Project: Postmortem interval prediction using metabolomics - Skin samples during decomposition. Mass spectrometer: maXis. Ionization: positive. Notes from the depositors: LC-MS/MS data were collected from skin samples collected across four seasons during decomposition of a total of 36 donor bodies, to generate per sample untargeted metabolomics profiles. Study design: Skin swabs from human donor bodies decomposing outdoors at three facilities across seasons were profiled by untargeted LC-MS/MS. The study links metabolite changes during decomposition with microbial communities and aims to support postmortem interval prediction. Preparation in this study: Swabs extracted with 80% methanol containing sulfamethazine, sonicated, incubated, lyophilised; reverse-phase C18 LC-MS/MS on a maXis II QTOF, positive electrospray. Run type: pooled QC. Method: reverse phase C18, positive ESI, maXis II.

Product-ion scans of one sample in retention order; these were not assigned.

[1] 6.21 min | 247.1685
tall [> 50 %]: m/z 124.0910
medium [15–50 %]: m/z 124.0568; 125.0969; 206.1442; 212.1400; 229.1374
short [≤ 15 %]: m/z 157.0496; 190.1052

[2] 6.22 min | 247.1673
tall [> 50 %]: m/z 124.0836
medium [15–50 %]: m/z 121.1004; 193.1204; 205.0943; 230.9069; 247.1708
short [≤ 15 %]: m/z 124.0559; 135.0185

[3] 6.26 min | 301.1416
tall [> 50 %]: m/z 91.0568; 204.9732; 223.1846; 282.2451; 299.1977
medium [15–50 %]: m/z 155.1511; 261.0693

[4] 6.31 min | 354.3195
tall [> 50 %]: m/z 331.3060; 354.3228
medium [15–50 %]: m/z 147.0841; 222.0571; 331.2727; 332.3062
short [≤ 15 %]: m/z 113.0774; 131.0664; 170.1145; 230.1430; 233.0739; 286.0477; 301.2122; 313.2801; 313.3196; 314.2880; 331.1622; 349.3241

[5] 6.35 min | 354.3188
tall [> 50 %]: m/z 331.3011; 354.3182
medium [15–50 %]: m/z 331.2568
short [≤ 15 %]: m/z 112.0648; 113.0746; 121.0636; 145.0916; 221.8695; 231.2149; 257.0096; 275.2441; 295.1546; 298.1686; 303.2186; 313.2712; 332.2647; 332.3018; 349.3069

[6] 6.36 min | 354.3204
tall [> 50 %]: m/z 331.2964
medium [15–50 %]: m/z 131.0907; 350.2905
short [≤ 15 %]: m/z 111.0527; 146.1106; 147.0681; 181.0503; 233.0828; 243.1795; 264.9440; 279.1195; 296.2610; 310.1599; 311.0719; 313.2698; 314.2997; 350.2633; 352.1924

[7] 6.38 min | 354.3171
tall [> 50 %]: m/z 331.3000; 354.3174
medium [15–50 %]: m/z 103.0586; 111.0434; 113.0771; 117.0754; 149.1050; 350.3015
short [≤ 15 %]: m/z 76.9990; 99.0570; 101.0337; 313.2527; 313.2841; 314.2832; 331.2502; 332.2722; 333.2921; 349.3092

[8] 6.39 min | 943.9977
tall [> 50 %]: m/z 95.0910; 263.1255; 317.1544; 337.0988; 381.1884; 421.0778; 421.8242; 439.2627; 547.3418; 585.4225; 622.3792; 645.0850
medium [15–50 %]: m/z 278.1953; 444.3251; 635.3101; 645.1960; 649.2598; 890.6408

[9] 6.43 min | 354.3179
tall [> 50 %]: m/z 331.3041; 354.3188
medium [15–50 %]: m/z 313.3035; 332.3042
short [≤ 15 %]: m/z 97.0986; 113.0777; 117.0725; 117.0904; 127.1435; 144.1157; 149.0501; 149.1006; 161.0845; 226.8737; 245.1034; 313.2465; 333.3079; 352.1803

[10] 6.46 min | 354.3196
tall [> 50 %]: m/z 331.2995
medium [15–50 %]: m/z 313.2827; 332.3062
short [≤ 15 %]: m/z 77.0101; 93.0323; 95.0173; 97.0925; 99.0507; 132.0927; 168.1240; 221.2260; 222.0467; 223.0406; 315.2919; 329.9657; 332.3362; 334.3009; 349.3260

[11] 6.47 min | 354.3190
tall [> 50 %]: m/z 331.2990; 354.3165
medium [15–50 %]: m/z 83.0876; 147.0762; 153.1707; 313.2754; 332.2941
short [≤ 15 %]: m/z 97.0484; 99.0619; 129.0833; 153.0987; 167.1525; 169.1945; 177.0456; 222.0250; 233.0655; 331.2291; 331.2525

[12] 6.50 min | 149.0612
tall [> 50 %]: m/z 149.0613
medium [15–50 %]: m/z 105.0330

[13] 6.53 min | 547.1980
tall [> 50 %]: m/z 337.1052
medium [15–50 %]: m/z 233.0793; 338.1114
short [≤ 15 %]: m/z 234.0859; 339.1106

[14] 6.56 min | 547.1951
tall [> 50 %]: m/z 337.1068
medium [15–50 %]: m/z 338.1132
short [≤ 15 %]: m/z 233.0818; 337.0410; 338.0774

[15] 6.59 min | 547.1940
tall [> 50 %]: m/z 337.1037
medium [15–50 %]: m/z 338.1069
short [≤ 15 %]: m/z 233.0780

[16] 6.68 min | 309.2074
tall [> 50 %]: m/z 105.0347; 151.1088; 169.1193; 241.2193; 291.1855; 307.1923
medium [15–50 %]: m/z 224.0805; 233.1951; 242.9400; 307.2425

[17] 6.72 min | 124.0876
tall [> 50 %]: m/z 124.0874
short [≤ 15 %]: m/z 123.0439; 123.0877; 123.1140

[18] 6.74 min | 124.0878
tall [> 50 %]: m/z 124.0898
short [≤ 15 %]: m/z 107.0366

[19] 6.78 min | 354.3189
tall [> 50 %]: m/z 331.3045; 354.3191
medium [15–50 %]: m/z 313.2926; 332.3138
short [≤ 15 %]: m/z 77.0067; 95.0181; 97.0271; 97.0521; 114.0838; 117.0766; 131.0940; 147.0850; 185.1421; 234.0822; 253.2830; 332.2185; 332.2394; 349.3037

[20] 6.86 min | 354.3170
tall [> 50 %]: m/z 331.3066; 354.3196
medium [15–50 %]: m/z 313.2841; 332.2995
short [≤ 15 %]: m/z 93.0439; 97.1063; 101.0272; 113.0624; 127.0805; 141.1142; 145.1083; 147.0733; 167.1260; 285.2341; 313.2485; 314.2283; 314.2755; 333.3039

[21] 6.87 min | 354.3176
tall [> 50 %]: m/z 331.3036
medium [15–50 %]: m/z 332.3084
short [≤ 15 %]: m/z 95.0150; 101.0442; 117.0731; 131.0905; 135.0796; 147.0734; 165.0959; 217.0820; 255.1535; 263.2331; 313.2916; 313.3062; 329.2340; 331.2435; 333.2933; 351.3047

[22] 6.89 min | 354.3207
tall [> 50 %]: m/z 331.3021; 354.3189
medium [15–50 %]: m/z 349.3161
short [≤ 15 %]: m/z 95.0187; 103.0343; 129.0765; 131.0933; 137.1419; 217.1509; 253.2782; 263.2441; 313.2805; 313.3054; 314.2988; 332.2424; 332.2997; 349.2230; 352.2103

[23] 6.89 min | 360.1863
tall [> 50 %]: m/z 163.0753
short [≤ 15 %]: m/z 105.0231; 174.0611; 245.0175; 358.3671

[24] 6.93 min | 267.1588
tall [> 50 %]: m/z 85.0668; 109.1062; 116.9610; 248.2372
medium [15–50 %]: m/z 170.9942; 261.0385

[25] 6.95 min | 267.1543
tall [> 50 %]: m/z 267.1542
medium [15–50 %]: m/z 143.1117; 155.0797; 168.1088; 245.2138
short [≤ 15 %]: m/z 167.1012; 223.2076; 249.1497

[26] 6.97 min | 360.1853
tall [> 50 %]: m/z 163.0758
medium [15–50 %]: m/z 163.0507; 164.0606
short [≤ 15 %]: m/z 139.1125; 162.9640; 164.0851; 165.0871; 233.0826; 341.2603; 343.1374; 357.2072; 358.3785

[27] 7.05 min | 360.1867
tall [> 50 %]: m/z 163.0785
medium [15–50 %]: m/z 105.0359; 163.0453; 164.0822
short [≤ 15 %]: m/z 150.0569; 163.1890; 344.1535

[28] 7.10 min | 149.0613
tall [> 50 %]: m/z 149.0608
medium [15–50 %]: m/z 105.0381
short [≤ 15 %]: m/z 105.1068

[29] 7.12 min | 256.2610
tall [> 50 %]: m/z 239.1234

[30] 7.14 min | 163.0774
tall [> 50 %]: m/z 105.0353; 163.0762

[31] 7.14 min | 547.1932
tall [> 50 %]: m/z 337.1055
medium [15–50 %]: m/z 338.1101
short [≤ 15 %]: m/z 233.0434; 233.0716; 234.0867

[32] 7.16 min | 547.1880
tall [> 50 %]: m/z 337.1043
medium [15–50 %]: m/z 233.0789
short [≤ 15 %]: m/z 337.0183; 338.1125

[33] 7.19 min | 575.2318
tall [> 50 %]: m/z 337.1100; 365.1344
medium [15–50 %]: m/z 261.1119; 366.1462
short [≤ 15 %]: m/z 233.0323; 233.0777; 262.0987; 263.1303; 325.2974; 338.0862; 338.1159; 366.0974

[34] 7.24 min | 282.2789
tall [> 50 %]: m/z 282.2758
medium [15–50 %]: m/z 247.2467; 265.2484
short [≤ 15 %]: m/z 114.0951; 125.1272; 128.1105; 139.1055; 143.1084; 147.1181; 165.1583; 181.1486; 195.1783; 200.1812; 242.0082; 243.1332; 263.2397; 265.2186; 266.2085

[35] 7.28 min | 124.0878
tall [> 50 %]: m/z 124.0889
medium [15–50 %]: m/z 123.0937; 124.0631
short [≤ 15 %]: m/z 124.0250

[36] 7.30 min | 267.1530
tall [> 50 %]: m/z 267.1561
short [≤ 15 %]: m/z 185.1961; 250.9439

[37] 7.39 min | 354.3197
tall [> 50 %]: m/z 331.3014; 354.3205
medium [15–50 %]: m/z 313.2957; 332.3089
short [≤ 15 %]: m/z 79.0227; 99.0671; 117.0721; 131.0848; 147.0878; 199.1859; 291.1358; 331.2188; 332.2837; 333.2903; 349.3117

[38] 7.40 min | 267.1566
tall [> 50 %]: m/z 99.1125; 109.1040; 117.0688; 129.1241
medium [15–50 %]: m/z 196.0703; 249.1422

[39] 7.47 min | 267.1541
tall [> 50 %]: m/z 267.1543
short [≤ 15 %]: m/z 250.1591; 265.1424

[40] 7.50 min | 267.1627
tall [> 50 %]: m/z 155.1108; 233.2281; 249.0389
medium [15–50 %]: m/z 245.1480

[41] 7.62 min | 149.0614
tall [> 50 %]: m/z 149.0636
medium [15–50 %]: m/z 105.0319; 106.0400

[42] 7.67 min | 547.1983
tall [> 50 %]: m/z 337.1059
medium [15–50 %]: m/z 233.0795; 338.1035
short [≤ 15 %]: m/z 337.0001

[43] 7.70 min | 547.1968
tall [> 50 %]: m/z 337.1076
medium [15–50 %]: m/z 233.0778
short [≤ 15 %]: m/z 315.1730; 337.0501; 338.1024; 339.1106

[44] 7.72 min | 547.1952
tall [> 50 %]: m/z 337.1056
medium [15–50 %]: m/z 338.1078
short [≤ 15 %]: m/z 233.0703; 337.0443; 339.1101

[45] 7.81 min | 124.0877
tall [> 50 %]: m/z 124.0890
short [≤ 15 %]: m/z 97.0988

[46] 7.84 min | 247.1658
tall [> 50 %]: m/z 124.0868
medium [15–50 %]: m/z 203.1251; 227.1532
short [≤ 15 %]: m/z 245.2361

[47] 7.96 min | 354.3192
tall [> 50 %]: m/z 331.3049; 354.3174
medium [15–50 %]: m/z 313.2975; 332.3059
short [≤ 15 %]: m/z 95.0146; 97.0505; 99.0632; 117.0715; 147.0798; 153.0939; 253.2889; 295.2906; 313.2644; 314.2484; 314.2895; 331.2389; 349.3053; 350.3149

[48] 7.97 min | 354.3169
tall [> 50 %]: m/z 331.3062; 354.3169
medium [15–50 %]: m/z 332.3086
short [≤ 15 %]: m/z 95.0155; 99.0657; 102.0329; 117.0743; 135.0720; 147.0757; 174.1324; 254.2944; 295.2938; 313.2774; 313.2982; 314.3011; 333.3120; 349.2640; 349.3140

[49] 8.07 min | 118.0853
tall [> 50 %]: m/z 118.0914
short [≤ 15 %]: m/z 117.0659

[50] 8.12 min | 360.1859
tall [> 50 %]: m/z 163.0738
medium [15–50 %]: m/z 343.1366
short [≤ 15 %]: m/z 114.1114; 197.1115; 267.2800; 293.0651; 357.3176; 358.3019

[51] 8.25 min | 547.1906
tall [> 50 %]: m/z 337.1024
medium [15–50 %]: m/z 233.0670; 338.1046
short [≤ 15 %]: m/z 181.8745; 193.0053; 217.0851; 234.9947; 339.1225; 430.8901; 545.3745

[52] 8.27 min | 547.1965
tall [> 50 %]: m/z 337.1055
medium [15–50 %]: m/z 338.1035
short [≤ 15 %]: m/z 208.9775; 216.9284; 233.0641; 305.1414; 336.1148; 337.9975; 338.0500; 339.1270; 365.1479; 480.1886; 494.3626

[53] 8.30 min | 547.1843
tall [> 50 %]: m/z 337.1050
medium [15–50 %]: m/z 338.1092
short [≤ 15 %]: m/z 211.0063; 230.0893; 233.0753; 305.0831; 305.1177; 323.1079; 365.1285; 545.4217

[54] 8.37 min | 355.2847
tall [> 50 %]: m/z 99.0675; 331.3012
medium [15–50 %]: m/z 153.0876; 198.1449; 217.0943; 233.0588; 233.2283; 238.1107; 295.2296; 313.2852; 321.2048; 331.2259
short [≤ 15 %]: m/z 100.8697; 332.3028

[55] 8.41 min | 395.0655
tall [> 50 %]: m/z 337.1026
medium [15–50 %]: m/z 337.0373; 338.1065; 393.2938
short [≤ 15 %]: m/z 153.1630; 181.1566; 261.0675; 261.1049; 338.0400; 338.1418; 338.3557; 339.1091; 340.0826; 360.2049; 377.3320; 393.1844; 393.2031; 393.2454

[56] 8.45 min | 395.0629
tall [> 50 %]: m/z 337.0973
medium [15–50 %]: m/z 80.9454; 126.1327; 226.1521; 226.9539; 338.0286; 338.0726; 338.1085; 352.1267; 377.3970; 393.2204
short [≤ 15 %]: m/z 337.0405; 337.6667; 337.9040; 339.6637

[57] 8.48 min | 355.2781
tall [> 50 %]: m/z 355.2807
short [≤ 15 %]: m/z 97.0138; 215.0325; 218.0543; 222.0543; 295.0903; 331.2522; 331.3029; 353.2483

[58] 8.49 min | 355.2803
tall [> 50 %]: m/z 84.0919; 184.9218; 221.9185; 331.3025; 353.1138; 353.2564; 353.3476
medium [15–50 %]: m/z 222.0521

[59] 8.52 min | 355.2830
tall [> 50 %]: m/z 147.0639; 183.1211; 195.1686; 199.9574; 316.2650; 333.3188; 338.3468; 353.2683
medium [15–50 %]: m/z 203.1070; 211.1972

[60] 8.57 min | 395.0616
tall [> 50 %]: m/z 337.1065
medium [15–50 %]: m/z 217.0308; 269.0496; 324.1571; 336.9964; 338.1014; 393.1645; 393.2660
short [≤ 15 %]: m/z 149.0443; 336.1390; 377.6623
